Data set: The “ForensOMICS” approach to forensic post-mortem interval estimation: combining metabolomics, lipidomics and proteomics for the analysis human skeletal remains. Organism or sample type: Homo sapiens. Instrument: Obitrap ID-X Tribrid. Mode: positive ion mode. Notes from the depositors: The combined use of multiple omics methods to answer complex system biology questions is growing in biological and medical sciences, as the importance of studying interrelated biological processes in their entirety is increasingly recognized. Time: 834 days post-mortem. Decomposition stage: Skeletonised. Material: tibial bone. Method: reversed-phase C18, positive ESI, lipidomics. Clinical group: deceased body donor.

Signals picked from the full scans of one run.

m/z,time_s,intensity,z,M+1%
687.6263,583,3.3e5,1,49
492.4570,583,3.3e5,1,45
526.5099,584,4.4e5,1,40
786.6972,584,9.3e5,1,57
796.6659,584,3.2e5,1,59
1080.8005,585,9.4e5,1,67
824.6969,585,5.7e5,-,-
850.7136,585,5.4e5,1,64
860.7325,585,5.2e5,1,49
773.6541,585,5.1e5,1,44
822.6812,585,4.0e5,1,56
758.6662,585,3.9e5,1,56
734.6143,585,3.4e5,-,-
697.5962,585,3.2e5,-,-
1018.7961,585,2.9e5,1,91
940.7950,585,2.6e5,-,-
673.5291,585,2.4e5,-,-
736.6432,585,2.4e5,1,57
602.4745,585,2.2e5,-,-
367.3368,586,2.8e5,-,-
750.6394,586,2.5e5,-,-
666.4672,586,2.3e5,-,-
908.7692,587,1.1e6,1,40
696.5922,587,5.6e5,-,-
637.1152,587,2.8e5,-,-
722.6080,587,2.3e5,-,-
695.5877,588,6.6e5,-,-
640.5877,588,2.4e5,-,-
721.6033,589,2.8e5,-,-
703.5649,590,5.9e5,1,54
692.6600,590,5.0e5,1,43
369.3524,591,4.2e5,1,40
610.6143,591,2.4e5,-,-
749.5435,591,2.3e5,-,-
888.7633,591,9.6e5,1,62
890.7787,591,9.5e5,1,53
914.7786,591,6.8e5,-,-
886.7486,591,5.6e5,-,-
727.5662,591,3.5e5,-,-
834.6792,591,2.9e5,1,55
663.5717,591,2.4e5,1,57
710.5196,591,2.4e5,-,-
654.6398,592,9.1e5,1,43
935.2908,592,3.9e5,1,79
736.7294,592,3.6e5,-,-
721.7184,592,3.2e5,-,-
706.6820,592,2.4e5,-,-
707.7020,592,2.3e5,-,-
912.7655,593,3.2e5,1,65
686.5849,593,2.9e5,-,-
848.7325,593,2.9e5,-,-
837.0908,593,2.5e5,-,-
1141.8231,594,2.3e5,-,-
924.6404,594,2.3e5,-,-
698.6662,594,5.5e5,1,51
743.5652,594,4.1e5,-,-
607.6187,594,3.9e5,-,-
646.6038,595,4.1e5,-,-
598.4201,595,3.2e5,-,-
965.7180,595,3.0e5,-,-
525.0436,595,2.6e5,-,-
549.5073,595,2.5e5,-,-
706.6322,596,1.1e6,1,51
627.4360,596,3.3e5,-,-
842.6989,596,2.7e5,-,-
674.6446,597,7.0e5,1,68
901.6250,597,6.8e5,-,-
1169.8537,597,5.6e5,1,35
866.0986,597,5.4e5,-,-
660.5704,597,5.1e5,-,-
1140.8186,597,5.0e5,-,-
993.7490,597,5.0e5,-,-
1052.7665,597,4.6e5,-,-
1184.8440,597,4.4e5,1,52
583.0760,597,4.3e5,-,-
729.7104,597,4.3e5,-,-
971.7896,597,3.1e5,-,-
671.5647,597,3.1e5,-,-
668.4825,598,1.1e6,-,-
519.0431,598,5.6e5,-,-
421.3534,598,5.2e5,-,-
580.4302,598,5.0e5,-,-
834.7177,598,4.1e5,-,-
646.9709,598,3.4e5,-,-
729.5972,598,2.4e5,-,-
882.7672,598,2.4e5,-,-
768.6711,599,5.0e5,1,57
541.4144,599,3.2e5,-,-
598.0861,599,3.0e5,-,-
637.1149,599,2.8e5,-,-
407.3376,599,2.5e5,-,-
568.4787,599,2.3e5,-,-
796.7012,599,8.3e5,1,37
682.9993,599,7.2e5,-,-
592.4195,599,7.0e5,3,113
994.8633,599,6.5e5,-,-
966.8328,599,6.4e5,1,74
724.6238,599,5.7e5,-,-
760.5408,599,5.6e5,-,-
395.3566,599,5.4e5,-,-
581.6231,599,5.3e5,-,-
924.1401,599,5.1e5,-,-
865.7675,599,5.0e5,-,-
684.5621,599,4.8e5,-,-
696.5924,599,4.7e5,-,-
717.5209,599,4.5e5,-,-
992.8475,599,3.9e5,-,-
835.7210,599,3.6e5,-,-
702.5011,599,3.6e5,-,-
878.7436,599,3.3e5,-,-
756.7447,599,3.1e5,-,-
660.5160,599,3.0e5,-,-
699.5762,599,2.6e5,-,-
367.2699,599,2.6e5,-,-
935.8092,600,1.0e6,-,-
742.6924,600,7.5e5,1,54
727.0256,600,4.7e5,-,-
822.7178,600,9.0e5,1,55
794.6868,600,8.3e5,1,69
836.7322,600,5.7e5,-,-
773.7341,600,5.0e5,1,68
1020.8797,600,4.8e5,-,-
651.1216,600,3.5e5,-,-
622.4400,600,2.8e5,-,-
757.0361,600,2.3e5,-,-
828.6852,601,2.9e5,-,-
582.3864,602,2.3e5,-,-
644.6345,603,4.8e5,1,34
995.8678,603,4.6e5,-,-
1021.8833,603,3.3e5,-,-
612.7614,603,2.3e5,-,-
868.7087,603,2.7e5,-,-
993.8514,603,2.3e5,-,-
684.6232,604,3.7e5,-,-
473.3993,604,3.2e5,-,-
529.4619,604,9.8e5,1,42
909.7137,604,2.8e5,-,-
636.5564,604,2.5e5,-,-
911.7296,605,3.7e5,-,-
867.7041,605,3.1e5,-,-
545.4567,605,3.1e5,-,-
651.6484,606,1.1e6,1,22
958.8066,606,1.1e6,1,87
930.7754,606,9.7e5,1,70
847.2932,606,3.6e5,1,50
727.6426,606,3.6e5,-,-
725.6272,606,3.5e5,-,-
627.1024,606,3.0e5,-,-
698.6079,606,3.0e5,1,58
935.7292,606,2.9e5,1,42
706.6717,606,2.9e5,-,-
777.5776,606,2.9e5,-,-
534.3878,606,2.7e5,-,-
546.4615,606,2.4e5,-,-
696.7387,606,2.3e5,-,-
963.8388,606,2.2e5,-,-
846.2921,606,3.3e5,-,-
853.7281,606,3.0e5,1,53
937.7452,606,2.9e5,1,92
924.6418,606,2.4e5,-,-
646.6114,607,3.2e5,1,40
506.4725,607,2.8e5,-,-
756.6715,607,2.5e5,-,-
724.6242,608,6.6e5,-,-
893.7204,608,5.4e5,1,58
676.6604,608,4.6e5,1,46
784.7024,608,4.5e5,1,52
624.5716,608,4.1e5,-,-
962.8330,608,3.5e5,-,-
690.6373,610,1.1e6,1,55
943.8150,610,1.1e6,-,-
366.3165,610,5.6e5,-,-
713.7138,610,5.1e5,1,53
524.3750,610,4.3e5,-,-
612.4276,610,3.3e5,-,-
844.7318,610,2.8e5,-,-
867.7197,611,4.2e5,-,-
796.6503,612,8.5e5,1,54
681.6869,612,8.4e5,1,52
841.7074,612,7.6e5,-,-
843.7289,612,6.2e5,-,-
822.6659,612,4.5e5,1,59
722.6090,612,3.5e5,1,57
665.7972,612,2.5e5,-,-
492.3641,613,2.8e5,-,-
830.8110,613,2.7e5,1,71
842.7107,614,5.5e5,-,-
554.3929,614,3.3e5,-,-
1008.3076,615,5.7e5,1,92
583.4104,615,3.3e5,-,-
640.5362,615,3.2e5,-,-
578.4139,615,3.1e5,-,-
616.9603,615,3.1e5,-,-
888.1110,615,2.9e5,-,-
524.7090,615,2.5e5,-,-
761.5459,615,2.3e5,-,-
539.7189,615,2.3e5,-,-
712.5087,616,8.9e5,-,-
510.4370,616,5.9e5,-,-
622.1051,616,4.4e5,-,-
